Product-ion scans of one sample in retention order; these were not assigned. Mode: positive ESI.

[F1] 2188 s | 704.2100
Large, above 25% of base peak: 371.1000 / 372.1001 / 429.0871 / 430.0878 / 445.1184 / 446.1191 / 668.1742
Small, below 25%: 204.0839 / 223.0629 / 224.0619 / 225.0422 / 273.8174 / 284.0773 / 297.0814 / 298.0815 / 299.0607 / 300.0601 / 309.2772 / 355.0685 / 356.0689 / 359.0259 / 360.0249 / 431.0833 / 447.1151 / 520.1390 / 645.9048 / 652.1425 / 669.1704

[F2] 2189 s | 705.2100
Large, above 25% of base peak: 273.8174 / 373.0965 / 431.0848 / 445.1186 / 447.1158 / 669.1718
Small, below 25%: 204.0029 / 204.0876 / 204.1718 / 223.0629 / 225.0598 / 284.0782 / 297.0818 / 299.0604 / 299.0779 / 301.0570 / 355.0685 / 356.0699 / 357.0647 / 361.0248 / 371.1000 / 372.1006 / 429.0876 / 430.0875 / 446.1193 / 645.9284 / 653.1400 / 670.1745

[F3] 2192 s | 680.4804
Large, above 25% of base peak: 204.0849 / 273.8206 / 663.4509
Small, below 25%: 204.0002 / 204.1686 / 213.2600 / 224.1912 / 247.7938 / 252.3155 / 264.0967 / 264.1101 / 266.0156 / 266.0911 / 273.8072 / 284.0776 / 298.3528 / 313.8890 / 389.0130 / 472.2349 / 493.0288 / 507.5519 / 516.5745 / 531.4748 / 537.3455 / 576.6310 / 594.5890 / 645.9239 / 676.0056

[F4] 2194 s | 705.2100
Large, above 25% of base peak: 204.0895 / 273.8171 / 371.1001 / 373.0966 / 429.0872 / 431.0844 / 445.1189 / 446.1194 / 447.1157 / 669.1722
Small, below 25%: 204.0054 / 223.0632 / 225.0597 / 264.1030 / 284.0776 / 297.0823 / 299.0605 / 310.2816 / 355.0686 / 356.0681 / 357.0645 / 359.0266 / 372.0988 / 430.0882 / 521.1343 / 645.9370 / 653.1398 / 670.1747

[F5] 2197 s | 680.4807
Large, above 25% of base peak: 204.0883 / 663.4510
Small, below 25%: 204.0043 / 204.1718 / 252.3039 / 265.8935 / 271.8655 / 271.8804 / 271.9732 / 272.0165 / 272.0520 / 272.0690 / 272.1493 / 272.2563 / 272.2851 / 272.3038 / 272.3194 / 272.3350 / 272.7341 / 272.8161 / 272.9329 / 273.0524 / 273.8167 / 274.1611 / 284.0765 / 448.5424 / 645.9002 / 651.9972

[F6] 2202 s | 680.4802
Large, above 25% of base peak: 204.0855 / 663.4507
Small, below 25%: 204.0015 / 204.1705 / 239.1062 / 252.2960 / 265.1684 / 271.7350 / 271.7720 / 272.3022 / 272.3356 / 272.8082 / 273.0090 / 273.0517 / 273.8176 / 276.8440 / 284.0778 / 365.8948 / 448.5221 / 487.1123 / 560.6648 / 566.9677 / 586.1909 / 594.0237 / 607.7397 / 627.0548 / 632.1920 / 645.8763

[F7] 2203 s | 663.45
Large, above 25% of base peak: 204.0863 / 273.8172 / 551.3265 / 607.3892
Small, below 25%: 178.2221 / 187.1961 / 204.0022 / 204.1709 / 240.8586 / 244.9424 / 252.2964 / 264.1027 / 265.9403 / 265.9707 / 273.7133 / 273.7270 / 274.8777 / 284.0776 / 330.0502 / 408.3381 / 421.8078 / 448.5265 / 481.5208 / 487.0974 / 522.8434 / 557.6559 / 566.3744 / 645.8755

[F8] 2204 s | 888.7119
Large, above 25% of base peak: 273.8174 / 281.2466 / 309.2778
Small, below 25%: 264.1039 / 275.7026 / 283.9749 / 284.0774 / 310.2815 / 312.8784 / 334.9177 / 370.4383 / 373.1612 / 426.1046 / 448.5333 / 471.3659 / 478.0191 / 528.2537 / 573.9542 / 577.6174 / 583.8888 / 603.4577 / 631.4175 / 645.8897 / 651.9941 / 677.0060 / 731.0096 / 784.6817 / 788.9142

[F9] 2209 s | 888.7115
Large, above 25% of base peak: 273.8172 / 281.2465 / 309.2781
Small, below 25%: 252.3082 / 264.1030 / 265.8703 / 266.0432 / 266.1021 / 284.0785 / 307.2620 / 310.2810 / 323.2580 / 448.5490 / 466.8430 / 470.0790 / 601.4424 / 602.4343 / 603.4569 / 631.4179 / 645.9112 / 669.5259 / 693.5369 / 747.5256 / 788.9580 / 805.8193 / 842.0060 / 871.6635 / 883.2930

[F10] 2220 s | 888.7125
Large, above 25% of base peak: 281.2459 / 309.2774
Small, below 25%: 252.3037 / 266.0573 / 272.1689 / 272.1913 / 272.3317 / 272.7115 / 273.0498 / 273.8164 / 278.1841 / 282.1828 / 284.0772 / 307.2614 / 323.2569 / 325.2723 / 448.5392 / 469.0229 / 503.3438 / 574.7211 / 603.4608 / 619.4609 / 631.4153 / 645.8962 / 696.0187 / 805.8284 / 839.5474 / 842.0434

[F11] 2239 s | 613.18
Large, above 25% of base peak: 355.0686 / 356.0692 / 357.0657
Small, below 25%: 204.0900 / 239.0942 / 268.9774 / 273.8171 / 285.0088 / 286.0080 / 287.0054 / 299.0609 / 300.0605 / 358.0656 / 371.1006 / 372.1008 / 373.0858 / 579.1219

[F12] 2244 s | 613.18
Large, above 25% of base peak: 355.0688 / 356.0692 / 357.0660
Small, below 25%: 239.0943 / 268.9777 / 273.8174 / 285.0088 / 286.0082 / 287.0054 / 299.0609 / 300.0605 / 358.0657 / 371.1005 / 372.1006 / 373.0825

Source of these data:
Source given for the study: Bacteria
Instrument: LTQ Orbitrap
Study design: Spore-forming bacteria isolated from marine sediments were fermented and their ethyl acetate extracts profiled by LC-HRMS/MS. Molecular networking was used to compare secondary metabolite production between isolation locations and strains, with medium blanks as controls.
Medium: ISP-2 broth with sea salt
Method: LTQ Orbitrap positive mode
Strain: isolate KP137
Material: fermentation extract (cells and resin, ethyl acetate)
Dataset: Using molecular networking for microbial secondary metabolite bioprocessing
